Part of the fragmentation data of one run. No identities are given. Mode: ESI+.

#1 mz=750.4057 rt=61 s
693.351=5.9 695.346=2.4 709.382=100.0 710.386=39.2 711.382=44.4 712.384=20.4 713.384=3.6

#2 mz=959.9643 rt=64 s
461.296=7.6 740.842=7.2 767.249=6.8 779.753=12.1 820.685=7.6 838.628=8.0 848.530=7.2 866.802=8.2 879.871=12.1 882.991=7.4 959.965=100.0

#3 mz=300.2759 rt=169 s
107.085=6.6 116.976=6.6 140.147=8.8 151.105=10.6 162.977=8.0 171.123=7.0 173.058=7.6 205.157=8.8 220.027=8.3 220.056=7.7 220.100=11.5 224.066=8.6 241.088=6.6 257.061=7.5 257.246=22.2 257.973=10.1 259.107=7.2 263.731=8.6 269.058=7.5 283.110=10.1 298.178=9.3 300.277=100.0

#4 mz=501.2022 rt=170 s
213.100=10.8 229.051=11.6 244.093=16.0 255.107=12.4 265.077=12.9 278.035=10.3 283.142=10.8 286.117=10.6 297.166=10.8 312.112=11.0 376.131=13.1 403.704=10.6 433.689=11.2 437.693=14.3 449.691=10.6 464.117=14.1 469.707=23.2 472.712=20.0 484.207=13.3 484.728=12.2 499.288=12.0 501.203=100.0

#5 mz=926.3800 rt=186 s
153.140=6.2 196.120=6.1 264.176=7.4 264.207=14.7 292.199=17.5 321.924=6.3 332.976=6.2 341.937=6.1 498.193=6.5 523.308=6.2 609.273=6.2 682.873=6.5 789.972=9.6 818.218=6.1 867.968=6.7 906.360=7.1 922.007=100.0 923.010=71.3 923.458=8.3 924.013=25.2 924.376=7.1 926.373=10.8

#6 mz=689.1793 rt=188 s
310.086=6.1 335.126=6.5 376.209=7.0 474.236=8.6 493.933=6.6 496.666=6.2 526.154=8.7 543.125=21.1 544.121=12.6 545.121=7.1 554.152=21.5 555.146=8.8 555.252=6.5 556.125=10.1 557.140=7.2 575.269=9.3 576.148=11.7 612.767=7.6 615.138=17.2 686.774=6.8 687.258=10.3 689.179=100.0

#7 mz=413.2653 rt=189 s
169.101=7.8 180.892=8.1 230.115=9.0 235.136=8.0 251.153=9.2 252.129=7.5 283.051=7.5 283.122=8.4 292.123=9.3 301.143=9.9 315.055=9.3 319.090=8.3 320.194=7.7 350.398=8.6 366.117=7.8 370.058=7.5 393.221=9.2 393.295=8.6 409.084=9.2 411.230=11.7 411.261=8.6 413.264=100.0

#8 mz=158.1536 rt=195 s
85.942=5.0 94.042=4.3 102.015=3.2 102.091=15.4 113.962=3.3 116.927=4.2 128.074=4.3 134.980=3.9 136.999=4.5 146.083=3.5 158.154=100.0

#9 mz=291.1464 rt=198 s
142.124=6.2 145.062=5.5 146.069=7.6 146.117=5.4 151.110=6.0 160.135=9.4 164.066=5.6 178.982=9.1 184.072=5.1 209.159=6.4 219.089=6.0 228.088=7.2 253.106=5.4 257.016=6.8 273.217=5.4 274.231=5.6 277.053=5.9 282.114=6.5 287.171=5.5 289.120=5.3 289.204=8.3 291.146=100.0

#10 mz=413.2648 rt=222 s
130.113=7.0 145.094=6.9 161.092=6.6 163.002=8.3 187.068=6.6 237.102=7.7 262.163=6.6 265.191=7.5 265.966=7.6 280.156=7.3 295.123=8.0 301.143=12.3 301.981=7.7 325.099=6.5 346.194=6.9 383.088=7.2 393.070=7.2 396.213=8.3 407.825=8.2 411.202=7.6 411.336=22.1 413.265=100.0

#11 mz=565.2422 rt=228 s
145.108=8.2 164.937=8.2 173.076=8.4 213.100=8.1 226.950=9.1 227.157=8.9 227.839=8.2 237.109=8.4 253.128=9.8 360.174=9.6 373.169=8.9 387.162=8.4 448.177=11.0 452.337=9.4 463.210=13.5 471.970=10.3 491.239=9.2 493.425=8.2 509.226=9.2 521.230=12.5 537.245=10.1 565.243=100.0

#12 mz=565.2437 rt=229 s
150.091=7.5 196.109=8.0 201.090=7.7 237.106=8.0 239.115=11.7 261.100=8.4 285.161=7.7 330.211=7.7 355.176=7.4 458.180=8.6 479.245=7.8 483.226=7.5 493.195=8.1 508.240=12.4 521.251=9.5 522.166=12.0 545.492=8.1 548.233=8.1 551.243=8.9 561.764=8.6 562.350=9.4 565.242=100.0

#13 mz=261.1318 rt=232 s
97.990=7.3 101.950=7.5 107.963=7.5 113.960=7.0 172.116=7.0 176.005=6.6 179.966=11.7 181.956=5.7 192.099=9.6 195.952=8.4 197.980=7.3 201.140=7.0 205.079=12.0 219.104=7.5 219.935=7.9 220.080=9.4 245.181=6.0 249.092=9.4 259.106=5.7 259.286=4.4 261.132=100.0

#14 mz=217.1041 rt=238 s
109.101=8.5 132.900=7.4 134.980=10.3 136.936=9.2 161.096=8.5 167.093=9.2 170.951=7.6 173.081=8.7 175.085=9.8 176.000=8.7 176.092=8.5 177.983=7.7 182.087=9.2 185.105=8.8 188.995=8.3 192.930=9.6 197.108=8.1 197.205=9.0 214.261=8.1 215.088=14.4 215.257=13.3 217.104=100.0

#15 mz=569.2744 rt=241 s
182.076=3.5 185.078=3.0 316.112=2.9 409.232=4.6 420.175=2.9 421.041=4.0 438.233=2.9 451.266=3.3 469.276=3.4 481.235=4.0 509.260=5.9 510.258=3.5 510.328=3.2 524.232=3.6 541.279=5.9 542.265=4.8 557.207=2.9 561.886=2.9 566.328=4.6 567.265=4.0 567.354=3.6 569.274=100.0

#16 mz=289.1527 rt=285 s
111.081=9.4 113.063=7.7 116.107=8.5 144.101=8.7 145.106=7.5 171.081=7.3 177.029=8.2 187.158=10.6 207.132=7.0 226.093=9.6 230.898=8.5 233.089=27.0 234.099=8.5 242.917=6.8 248.891=8.0 269.088=8.5 271.129=9.4 271.168=8.7 271.211=6.8 273.215=15.5 275.118=8.9 289.151=100.0

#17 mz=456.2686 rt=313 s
177.115=3.8 197.105=3.8 277.222=4.1 298.166=4.6 305.196=3.8 320.950=3.8 332.185=4.2 353.231=4.1 371.170=4.2 389.212=7.9 389.703=4.6 390.737=5.2 396.189=4.7 402.166=3.8 413.267=12.9 414.267=3.9 445.169=3.9 453.256=4.3 453.298=14.8 453.763=4.8 454.285=4.8 456.269=100.0

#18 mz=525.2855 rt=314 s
242.081=8.8 280.929=10.4 396.221=9.6 433.738=9.2 434.250=10.0 435.253=13.2 436.256=14.2 437.227=10.6 438.233=15.7 438.293=8.6 456.771=8.4 459.356=10.0 463.287=8.6 495.279=13.2 505.778=11.5 507.279=32.1 508.279=12.9 516.704=9.8 522.310=41.1 523.306=12.7 523.357=10.4 525.284=100.0

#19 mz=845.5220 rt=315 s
120.983=2.7 265.178=3.2 294.936=2.9 301.172=3.1 378.114=2.9 426.026=2.8 537.147=3.4 552.215=2.8 646.466=2.9 719.155=3.2 719.678=3.6 728.241=2.8 730.079=3.2 750.777=3.2 782.783=3.1 799.257=2.8 799.752=2.9 818.263=2.7 835.747=2.9 841.560=4.1 842.561=4.4 845.522=100.0

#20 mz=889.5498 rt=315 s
301.176=6.3 355.183=8.6 412.889=7.4 446.237=6.5 498.344=6.3 577.348=6.5 629.820=6.5 677.112=8.7 688.872=6.5 690.947=6.7 691.005=7.0 743.194=8.1 812.415=7.4 812.999=10.6 827.815=8.7 831.799=7.6 863.611=6.5 868.552=7.0 885.607=12.0 886.802=7.0 887.543=6.7 889.548=100.0

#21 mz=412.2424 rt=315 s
125.093=6.1 163.043=9.1 165.093=6.5 199.127=9.1 285.228=8.2 289.056=6.5 293.175=7.0 301.143=7.0 326.184=9.5 327.944=7.7 346.701=8.9 349.043=7.0 388.224=7.2 401.372=6.5 409.237=10.2 410.300=10.5 412.242=100.0

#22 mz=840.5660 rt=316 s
117.068=21.6 117.090=25.6 133.082=28.6 147.078=19.6 158.962=21.1 177.102=20.6 197.018=20.6 233.185=25.1 233.223=24.1 234.182=23.6 261.090=20.1 277.215=56.8 416.179=21.1 416.882=20.1 434.115=19.1 705.826=20.1 737.400=19.6 758.968=19.6 788.731=19.6 823.543=19.6 837.451=19.6 840.569=100.0

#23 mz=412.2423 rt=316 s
133.085=5.0 170.086=4.2 177.113=4.5 181.127=5.0 206.862=4.7 209.115=7.1 226.129=4.3 232.101=4.5 258.140=5.0 265.167=8.2 271.149=5.1 307.013=5.1 343.152=4.9 345.183=5.0 352.300=4.3 409.237=4.5 409.747=8.7 409.784=4.6 410.229=4.6 410.307=4.5 410.736=4.2 412.241=100.0

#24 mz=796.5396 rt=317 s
103.052=11.4 117.074=14.0 131.068=15.3 133.090=12.0 175.150=12.0 178.134=10.7 224.161=10.9 228.001=11.7 233.186=11.4 241.047=14.0 259.190=10.9 275.247=11.4 277.216=23.4 278.222=10.9 407.180=14.6 409.192=12.0 625.631=15.1 657.759=11.2 685.564=15.3 698.859=13.8 793.236=11.7 796.537=100.0

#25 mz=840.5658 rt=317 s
149.096=22.5 167.109=23.0 175.100=20.5 233.196=26.5 247.210=35.5 259.216=22.5 277.215=33.0 303.227=20.5 398.768=21.0 427.213=28.5 449.374=20.5 503.261=20.0 722.922=29.0 736.686=22.0 736.967=23.5 741.009=29.5 741.898=21.0 791.992=22.0 795.166=20.0 823.530=28.0 838.304=20.0 840.573=100.0

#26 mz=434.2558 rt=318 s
119.047=2.6 145.065=2.7 154.062=3.6 165.093=2.7 177.105=2.7 188.106=2.9 208.086=2.8 209.113=2.6 243.156=2.8 326.267=3.3 326.705=2.8 327.266=3.6 394.175=2.7 398.073=3.3 413.299=4.2 415.255=2.7 419.226=3.1 423.263=3.9 431.247=4.1 431.751=5.8 431.785=2.7 434.255=100.0

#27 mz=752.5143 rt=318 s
121.067=6.2 129.076=6.2 133.088=6.8 147.082=5.5 149.132=4.8 165.087=5.1 167.098=4.9 177.110=4.8 193.125=10.0 198.933=5.2 209.107=6.5 233.189=14.8 265.161=5.4 277.216=10.0 420.229=5.7 476.842=5.2 549.319=5.1 675.104=4.9 709.352=6.8 711.421=5.2 735.482=11.0 752.514=100.0

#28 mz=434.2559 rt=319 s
135.082=2.6 177.113=3.1 199.096=2.9 206.030=3.2 215.247=2.5 234.121=2.5 244.125=2.7 267.178=2.4 282.188=3.8 295.182=2.6 304.195=2.9 326.270=5.5 332.174=2.4 367.196=2.9 367.696=4.4 371.238=2.5 423.263=3.2 431.248=5.7 431.765=3.4 432.243=2.9 432.751=3.1 434.255=100.0

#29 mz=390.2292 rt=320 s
149.024=9.9 150.025=3.3 150.050=3.2 157.068=3.1 167.032=3.7 168.039=3.7 177.111=6.7 185.072=3.2 277.210=4.3 295.203=3.7 301.190=3.1 310.065=3.2 328.292=5.5 333.156=3.1 379.679=3.1 387.227=5.3 387.726=5.7 388.225=3.2 388.259=3.9 388.322=4.5 388.726=2.9 390.229=100.0

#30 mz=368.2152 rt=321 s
101.012=8.1 113.133=5.6 176.103=5.5 208.906=5.3 218.212=7.5 233.071=6.0 241.171=6.6 246.067=5.6 250.923=5.3 265.150=7.3 292.106=5.3 295.162=6.8 297.176=6.6 303.072=5.6 327.194=6.4 328.716=5.1 341.176=5.5 347.174=7.0 365.211=15.5 365.709=16.7 366.210=11.4 368.216=100.0

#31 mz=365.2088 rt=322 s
121.068=16.6 177.126=14.2 200.097=28.4 226.950=16.9 227.106=15.9 229.114=13.9 240.115=13.9 245.100=13.5 259.075=14.5 283.068=13.5 289.219=13.9 297.873=16.6 302.130=16.6 327.202=16.6 329.250=13.5 331.181=13.9 331.214=13.9 335.057=17.2 340.878=13.5 343.204=14.5 363.157=33.8 365.206=100.0

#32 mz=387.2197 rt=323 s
106.071=14.7 147.982=17.1 160.061=14.7 197.975=15.0 218.104=17.5 231.101=20.6 233.065=16.4 246.051=15.4 265.142=29.4 289.151=15.0 301.166=14.7 309.078=19.2 321.121=21.7 325.038=16.1 326.285=18.2 328.289=30.4 340.988=15.4 347.161=15.7 349.174=18.5 372.230=15.7 379.203=18.5 387.223=100.0

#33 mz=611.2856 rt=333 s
135.983=7.5 277.142=7.5 327.173=7.8 336.961=6.9 339.879=8.3 369.181=7.2 379.947=6.9 451.871=8.0 459.194=8.0 465.227=15.5 466.243=9.6 479.239=11.1 491.252=7.7 494.261=12.9 535.269=7.1 537.252=7.8 538.251=23.6 555.259=8.3 567.247=8.3 567.314=9.7 609.125=7.4 611.286=100.0

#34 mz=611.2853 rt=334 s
228.124=4.1 414.918=4.4 421.239=8.1 451.212=5.5 465.227=12.3 479.250=5.1 494.263=7.2 521.276=4.4 523.231=4.2 537.261=4.4 538.263=15.0 539.253=8.1 548.947=5.0 552.259=7.2 553.198=4.0 560.030=4.2 565.282=5.5 566.289=4.2 567.291=10.6 568.294=11.6 579.250=4.2 611.286=100.0

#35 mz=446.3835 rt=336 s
133.091=4.9 199.092=8.9 248.734=5.1 255.274=4.6 273.107=7.5 277.235=5.1 285.303=4.3 287.985=4.2 315.181=18.7 316.182=4.3 337.159=5.4 391.159=5.2 401.249=5.0 403.216=4.9 418.131=4.1 418.709=4.4 426.717=4.7 427.302=8.1 428.311=6.7 443.281=4.7 444.167=4.3 446.384=100.0

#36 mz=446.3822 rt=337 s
156.077=3.6 207.054=4.3 221.141=4.7 243.125=4.0 265.171=3.6 291.009=3.9 342.177=3.6 342.917=5.4 348.126=6.3 351.200=5.2 356.888=4.2 380.867=4.3 400.237=4.5 401.233=3.8 403.180=4.9 404.202=3.8 427.313=7.8 429.022=4.3 429.236=3.9 443.330=6.4 444.387=4.4 446.383=100.0

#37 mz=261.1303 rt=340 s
121.103=7.5 134.980=7.0 161.092=5.6 172.119=6.4 181.106=7.4 199.097=7.5 200.106=6.6 218.907=6.9 218.974=9.5 219.201=6.2 219.980=7.2 220.943=5.9 221.041=6.2 221.992=6.6 244.935=6.2 258.278=5.3 259.077=7.4 259.116=13.6 259.155=9.3 259.284=16.3 261.130=100.0

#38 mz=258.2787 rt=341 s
117.090=5.5 133.095=5.9 135.119=5.9 139.104=6.0 161.983=6.7 165.126=6.7 169.057=6.0 181.071=7.8 184.164=5.8 189.160=5.2 190.178=5.5 197.021=7.6 207.176=6.3 209.867=6.0 220.130=5.6 228.093=6.3 236.135=8.4 240.269=5.5 256.238=5.8 256.263=6.3 256.297=11.4 258.279=100.0

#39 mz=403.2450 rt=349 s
153.036=4.6 166.128=4.2 171.040=4.2 186.065=4.6 218.971=4.2 229.075=4.2 271.181=5.2 283.258=8.0 284.273=7.6 336.092=5.1 338.860=4.9 345.202=4.3 347.161=4.2 354.104=5.3 365.139=4.2 387.177=5.3 392.191=4.8 393.939=4.2 401.060=4.3 401.274=4.5 401.316=6.8 403.246=100.0

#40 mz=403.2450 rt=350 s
157.064=3.9 158.059=3.5 172.047=3.4 184.051=3.7 188.041=3.3 196.123=3.6 203.059=3.3 204.067=3.3 244.107=3.3 282.289=3.4 290.106=3.9 291.122=4.9 292.124=3.9 322.113=4.0 331.152=6.2 332.178=5.3 337.188=4.3 341.128=4.2 341.250=3.6 347.113=3.3 386.669=4.5 403.244=100.0

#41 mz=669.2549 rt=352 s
168.098=4.4 485.215=6.5 518.724=3.9 523.196=11.3 524.198=6.4 524.239=3.6 533.213=4.5 534.225=5.9 539.220=4.8 541.223=4.2 543.340=6.3 550.213=3.8 551.230=7.5 553.206=6.1 554.222=7.6 568.231=17.5 569.236=5.2 597.914=3.8 605.819=3.7 628.438=3.9 667.442=5.6 669.255=100.0

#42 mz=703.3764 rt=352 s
146.114=8.8 177.116=10.4 244.007=10.7 292.215=11.6 387.177=12.9 392.151=8.4 395.227=9.3 408.887=9.3 418.240=8.6 453.294=8.6 472.299=8.8 476.469=11.3 534.618=10.2 548.312=8.2 666.275=11.6 669.397=8.4 677.838=11.3 685.841=13.6 700.413=11.3 701.355=9.1 701.524=12.2 703.376=100.0

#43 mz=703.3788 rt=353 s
199.099=2.7 226.945=2.9 311.220=2.7 414.849=2.9 419.220=2.7 500.244=3.1 503.842=3.1 507.252=2.7 531.581=4.0 564.778=2.9 566.896=3.2 571.443=3.8 583.298=3.5 595.275=4.1 609.754=3.0 619.098=2.7 633.582=3.0 634.379=2.8 699.434=4.1 700.413=3.4 701.428=3.8 703.380=100.0

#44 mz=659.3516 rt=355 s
118.085=4.1 135.005=3.4 155.069=3.5 226.946=5.1 236.141=3.2 250.181=12.3 251.177=3.2 252.189=3.2 254.140=3.5 295.107=3.1 295.148=3.5 363.263=4.8 364.273=5.6 413.260=3.2 465.910=3.4 552.767=3.3 588.081=4.5 621.725=3.5 655.404=6.7 656.389=5.3 657.247=9.7 659.354=100.0

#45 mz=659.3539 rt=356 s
155.097=1.9 220.937=2.1 250.180=3.6 251.183=2.6 253.094=2.2 269.145=3.0 298.117=1.8 363.267=3.3 364.266=2.7 476.341=2.5 483.204=1.8 508.656=2.0 558.203=2.1 568.682=1.8 616.332=2.3 639.360=2.2 651.226=1.9 655.392=2.4 656.395=6.4 657.247=3.8 657.362=2.4 659.351=100.0

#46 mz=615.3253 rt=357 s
115.082=4.7 169.083=4.8 200.111=5.6 201.058=4.6 222.151=4.6 305.158=5.7 306.027=4.8 315.168=5.1 343.909=4.8 408.219=5.2 471.516=4.6 503.212=5.2 505.689=5.2 517.202=4.9 570.748=5.2 575.842=5.0 596.255=6.3 608.197=4.7 612.364=7.7 613.253=6.7 613.342=9.8 615.325=100.0

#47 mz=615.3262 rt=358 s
121.086=3.6 137.981=3.4 155.069=3.5 217.111=3.8 226.954=4.9 238.185=3.6 248.116=3.3 313.273=3.5 354.725=4.6 398.192=4.2 459.322=3.4 474.190=3.5 480.696=3.6 509.302=3.5 518.982=3.4 547.860=3.8 553.238=3.4 564.877=3.5 573.137=3.5 597.218=4.2 612.372=10.5 615.327=100.0

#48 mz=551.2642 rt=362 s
177.116=8.0 191.121=7.6 243.119=8.0 422.250=7.0 433.198=11.0 434.208=7.9 450.274=8.7 451.248=9.4 451.732=7.6 463.212=12.9 477.225=12.2 485.364=7.0 493.259=8.4 518.239=9.4 521.253=39.8 522.243=8.2 523.272=13.7 524.269=7.0 533.248=9.6 539.429=7.7 549.301=9.4 551.263=100.0

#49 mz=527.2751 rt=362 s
127.031=6.6 127.147=7.9 166.087=7.6 169.101=10.1 171.064=8.4 188.106=8.6 193.132=7.9 199.085=7.3 313.950=6.8 330.892=7.9 331.185=6.8 355.221=9.1 403.216=7.0 412.307=10.3 415.144=7.1 430.838=7.9 432.016=7.5 485.785=8.3 518.327=7.8 525.292=29.6 525.651=7.3 527.274=100.0

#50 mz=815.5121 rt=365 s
105.132=7.4 116.069=7.9 158.970=6.7 220.130=7.2 278.227=7.2 291.223=6.5 295.183=7.9 299.173=7.9 423.364=6.4 430.842=6.4 460.129=7.4 478.700=7.5 512.352=6.9 555.152=8.2 581.713=7.9 603.226=6.5 638.390=7.4 713.855=6.9 751.448=6.5 785.548=7.2 811.151=7.5 815.512=100.0

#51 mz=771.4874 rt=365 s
150.094=6.9 184.069=8.7 226.951=10.1 229.989=6.8 254.981=7.6 261.222=7.4 331.181=9.0 377.159=7.7 378.289=6.4 379.261=6.6 408.234=7.1 413.264=10.6 442.876=6.6 482.227=6.4 522.671=7.4 526.609=8.0 551.299=6.6 567.842=7.7 621.383=6.9 725.140=6.9 727.205=8.8 771.484=100.0

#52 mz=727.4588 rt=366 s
90.977=8.2 226.956=10.3 299.107=9.5 321.203=9.9 358.186=10.5 372.274=9.5 377.221=11.6 413.259=9.3 431.333=7.8 499.118=8.0 552.772=8.0 556.334=9.3 584.178=11.2 613.165=8.4 659.419=7.8 662.448=9.3 712.542=8.0 718.328=8.8 724.363=9.3 724.412=8.8 725.853=8.0 727.458=100.0

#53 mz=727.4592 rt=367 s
211.074=7.4 227.133=9.5 276.917=8.1 335.126=13.0 365.128=6.9 403.324=7.2 409.217=7.6 416.833=8.1 421.777=7.6 429.269=7.8 441.189=7.1 491.248=7.2 525.304=8.8 532.109=7.4 583.197=7.4 615.774=7.8 627.056=11.3 633.111=7.9 645.263=8.1 672.883=8.3 723.212=7.6 727.458=100.0

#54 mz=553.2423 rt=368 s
98.915=4.9 171.097=5.4 301.124=5.0 301.197=4.9 312.256=5.4 319.056=4.9 379.187=5.1 412.097=5.3 419.185=5.6 421.207=5.8 452.221=6.4 465.189=6.0 481.261=8.3 492.895=5.1 511.276=4.9 524.206=6.1 525.254=5.1 526.268=8.2 527.011=6.1 551.264=20.6 551.356=12.3 553.243=100.0

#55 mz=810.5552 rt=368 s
177.153=44.4 221.147=55.6 247.204=47.5 292.195=57.6 301.176=44.4 304.939=43.4 366.239=41.4 392.869=44.4 397.038=48.5 532.141=59.6 562.949=45.5 592.694=43.4 662.274=41.4 675.265=46.5 707.801=41.4 741.470=46.5 750.816=44.4 768.826=43.4 781.754=44.4 793.537=44.4 795.554=40.4 810.566=100.0

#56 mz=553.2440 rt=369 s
204.129=1.8 229.922=1.9 241.134=2.2 243.156=1.9 277.179=1.9 383.193=1.9 436.225=2.1 452.218=1.9 453.221=5.1 454.234=2.5 465.194=4.3 467.237=2.4 478.236=2.0 481.257=3.1 496.258=1.9 525.247=13.1 526.246=4.4 549.767=1.9 550.254=1.9 551.262=5.2 551.348=7.8 553.244=100.0

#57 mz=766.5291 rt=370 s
111.043=31.1 133.095=38.6 165.088=31.1 165.216=30.3 226.953=34.1 247.208=62.9 262.898=36.4 275.234=40.2 299.183=36.4 403.660=31.8 413.261=33.3 460.377=31.1 461.184=37.1 469.138=34.1 489.327=29.5 507.292=40.2 535.267=32.6 668.779=32.6 723.282=40.2 723.838=31.1 725.113=31.8 766.524=100.0

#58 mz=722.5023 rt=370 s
104.063=39.7 129.982=35.9 152.102=32.1 165.088=38.2 223.206=32.1 226.954=35.1 226.995=32.8 247.206=36.6 258.310=31.3 291.228=38.9 331.891=30.5 425.090=30.5 441.284=38.2 445.254=30.5 453.870=33.6 590.990=32.1 661.460=32.8 672.366=44.3 705.481=45.0 719.673=47.3 720.407=31.3 722.507=100.0

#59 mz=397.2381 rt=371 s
136.008=7.3 196.086=7.3 208.098=7.6 253.908=6.9 257.147=7.4 259.934=6.6 267.170=6.3 276.116=7.7 297.183=6.5 301.149=16.6 309.183=8.7 321.238=11.2 327.938=7.9 338.420=7.7 339.021=6.6 359.076=7.3 364.147=7.4 364.314=7.3 374.192=7.1 394.732=16.6 395.210=6.5 397.237=100.0

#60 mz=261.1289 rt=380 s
96.064=4.4 109.099=5.7 180.098=5.7 181.905=6.3 185.151=5.6 210.185=5.2 211.141=7.0 216.915=5.1 217.049=4.9 218.936=4.7 235.930=7.0 240.137=6.7 243.209=5.8 247.139=6.6 259.074=6.8 259.113=15.0 259.281=7.7 261.130=100.0

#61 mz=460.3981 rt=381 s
105.073=4.9 125.060=5.1 128.078=5.3 138.031=5.2 162.117=6.2 166.094=5.3 171.050=5.1 186.106=5.2 190.148=5.4 258.253=5.0 292.151=5.4 330.168=5.1 336.845=5.7 355.108=5.5 380.091=5.2 391.021=5.6 407.207=6.0 416.980=5.1 419.180=6.4 443.731=5.1 457.312=5.7 460.401=100.0

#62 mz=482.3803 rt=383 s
133.111=10.0 134.091=6.9 177.116=9.0 211.109=7.0 221.138=9.5 247.210=7.8 292.920=7.0 297.169=8.6 360.205=7.8 379.321=8.6 380.326=7.3 381.318=7.3 395.311=26.2 395.358=8.1 425.172=7.8 442.298=7.0 442.755=10.1 448.270=8.3 467.256=7.6 467.403=8.1 480.376=8.4 482.382=100.0

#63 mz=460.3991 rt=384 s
145.008=1.4 156.077=2.2 190.033=1.4 259.944=1.4 287.133=1.4 297.777=1.4 313.271=1.5 398.876=1.4 413.087=1.5 419.210=1.6 420.303=1.4 428.025=1.5 433.680=1.4 441.314=1.7 442.325=1.8 443.136=1.5 449.679=1.6 456.351=1.8 457.379=2.9 458.227=2.2 458.345=1.6 460.400=100.0

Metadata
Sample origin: Cyanobacteria
Acquired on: maXis
Preparation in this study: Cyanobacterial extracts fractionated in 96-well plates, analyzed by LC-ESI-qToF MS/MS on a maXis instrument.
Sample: method: LC-ESI-qToF MS/MS, maXis
Dataset: Cyanobacteria
Repository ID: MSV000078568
